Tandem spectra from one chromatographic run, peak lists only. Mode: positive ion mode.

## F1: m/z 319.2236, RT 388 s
mz,intensity
199.1463,39
213.0611,33
226.0736,20
245.2228,18
253.1911,21
255.2131,100
273.2208,63
274.2215,27
317.1888,19
319.2279,41

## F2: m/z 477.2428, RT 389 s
mz,intensity
221.0610,2
249.1850,2
250.1779,2
269.1436,2
312.0551,2
314.2636,2
339.1316,2
397.1814,27
398.1791,4
477.2436,100

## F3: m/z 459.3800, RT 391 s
mz,intensity
182.0980,9
183.0946,4
187.1475,4
189.1634,5
211.1322,11
315.0927,8
343.1276,5
377.1102,100
378.1144,20
419.1752,5

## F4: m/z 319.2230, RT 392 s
mz,intensity
185.0713,14
199.1069,17
199.1450,25
201.1602,25
215.1771,14
245.2308,15
255.2101,100
257.2266,24
273.2218,45
317.1995,17

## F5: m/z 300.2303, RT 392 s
mz,intensity
173.1316,14
185.1350,22
192.1721,22
201.1630,13
212.2370,39
220.1683,100
221.1685,17
255.2121,30
285.1458,17
300.2285,81

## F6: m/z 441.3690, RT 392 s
mz,intensity
187.1488,19
189.1659,30
201.1687,40
265.1573,23
365.1369,26
387.1426,21
419.1718,60
420.1724,26
421.1692,24
437.1839,100

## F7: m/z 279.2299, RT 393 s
mz,intensity
165.0693,18
167.0832,14
177.0679,35
178.0773,67
179.0824,34
194.0725,23
195.0798,100
196.0874,18
205.0620,22
223.0714,22

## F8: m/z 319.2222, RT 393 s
mz,intensity
181.1215,37
185.1304,29
199.1454,27
200.1537,36
201.1639,26
213.1604,54
245.2232,29
255.2105,100
259.1678,66
273.2234,43

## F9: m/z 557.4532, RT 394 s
mz,intensity
235.1690,12
275.1967,13
303.2283,15
332.1856,12
373.3130,21
391.3283,11
487.3806,12
539.4428,11
540.4395,12
557.4506,100

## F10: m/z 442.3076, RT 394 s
mz,intensity
265.1570,100
266.1615,20
343.2026,59
344.2065,15

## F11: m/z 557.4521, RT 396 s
mz,intensity
303.2292,7
317.2462,8
331.2609,9
373.3092,6
401.3359,8
415.3546,7
459.3441,7
521.4329,6
539.4413,10
557.4518,100

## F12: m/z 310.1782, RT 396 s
mz,intensity
193.0987,6
193.1249,9
209.0878,6
216.1358,100
217.1385,30
223.1103,19
228.1043,10
249.1848,11
265.1572,11
310.1777,50

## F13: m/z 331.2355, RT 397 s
mz,intensity
175.0746,5
206.1548,8
211.1454,5
216.1374,8
225.1950,100
226.2003,14
232.1682,6
249.2333,11
250.1759,22
329.1847,5

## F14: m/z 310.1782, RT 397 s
mz,intensity
194.1288,7
208.0898,6
213.0867,6
216.1365,100
217.1451,19
221.1171,9
222.1074,7
223.1148,7
249.1808,15
310.1754,45

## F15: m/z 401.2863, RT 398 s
mz,intensity
185.0933,4
227.0450,5
273.0530,3
283.1050,7
284.1178,5
287.0681,13
343.1299,5
344.1320,4
399.3044,5
401.2845,100

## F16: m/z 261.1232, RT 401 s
mz,intensity
171.1018,17
180.0994,33
184.0995,100
199.1157,21
206.1103,18
219.2106,19
227.0874,17
243.0990,21
244.1121,17
259.1103,16

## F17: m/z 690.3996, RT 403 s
mz,intensity
349.2306,7
373.2339,8
577.3161,16
578.3159,6
609.1190,16
610.1316,15
611.1226,18
612.1220,11
669.1408,4
690.3986,100

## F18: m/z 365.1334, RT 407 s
mz,intensity
199.1450,9
209.1139,24
213.1616,6
217.1240,9
255.2084,100
257.2249,9
282.2194,9
301.2146,31
363.1454,7
365.1378,12

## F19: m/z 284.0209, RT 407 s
mz,intensity
178.0754,21
180.0927,15
183.1260,10
194.1035,21
195.1141,100
207.9973,10
222.0421,14
237.1644,59
241.2016,13
282.2735,14

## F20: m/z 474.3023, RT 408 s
mz,intensity
175.1109,7
193.1222,10
211.1315,100
212.1385,11
221.0792,11
229.1417,49
339.1776,13
391.1271,32
392.1299,9
413.1437,6

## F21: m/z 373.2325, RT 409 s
mz,intensity
179.1099,4
184.1723,4
189.1237,3
203.0798,3
206.1586,4
262.1716,10
275.2359,64
276.2392,14
347.1576,3
373.2323,100

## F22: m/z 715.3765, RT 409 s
mz,intensity
301.2225,18
361.1485,10
365.1309,50
373.2319,100
374.2331,55
413.1463,12
429.3472,10
575.4980,50
576.4966,33
713.5281,11

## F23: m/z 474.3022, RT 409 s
mz,intensity
193.1221,8
211.1317,100
212.1344,12
229.1426,40
248.1148,7
285.0990,7
303.1090,7
339.1774,10
413.1451,32
439.2629,5

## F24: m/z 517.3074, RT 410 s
mz,intensity
175.1102,5
193.1217,12
211.1309,100
212.1341,14
221.0808,8
229.1420,51
230.1424,9
321.1699,5
339.1796,17
357.1826,5

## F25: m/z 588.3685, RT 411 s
mz,intensity
194.1348,16
198.0679,16
211.1319,18
229.1457,20
361.7771,20
413.1442,29
439.2619,16
531.1990,100
533.1874,21
585.2544,22

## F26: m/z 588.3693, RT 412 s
mz,intensity
196.0955,13
211.1291,24
221.0823,15
232.1179,11
433.2653,11
495.2252,29
496.2188,11
531.1945,100
531.2372,19
533.1989,54

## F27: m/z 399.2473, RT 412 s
mz,intensity
184.0871,62
227.1903,64
253.1421,83
267.0908,81
276.0554,57
285.0998,73
304.1825,54
337.2082,100
353.2122,59
379.3104,99

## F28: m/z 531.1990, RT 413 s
mz,intensity
282.1462,14
285.0993,17
303.1131,20
324.2354,23
413.1400,32
451.3318,33
452.3347,13
495.2316,51
496.2238,14
531.1947,100

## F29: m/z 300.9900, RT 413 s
mz,intensity
165.9772,8
166.9819,3
224.0401,2
225.0490,2
237.0463,1
257.0147,1
267.0046,3
268.0111,4
269.0162,2
300.9908,100

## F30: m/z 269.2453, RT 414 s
mz,intensity
187.1096,66
199.9580,65
208.1191,65
211.1770,69
221.0308,100
225.1271,66
229.0905,79
245.1102,88
250.8809,78
267.0872,78

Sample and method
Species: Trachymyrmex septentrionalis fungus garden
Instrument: maXis
This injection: material: fungus garden; extract: dichloromethane/methanol; method: C18 reversed phase, ESI, maXis Q-TOF
Dataset: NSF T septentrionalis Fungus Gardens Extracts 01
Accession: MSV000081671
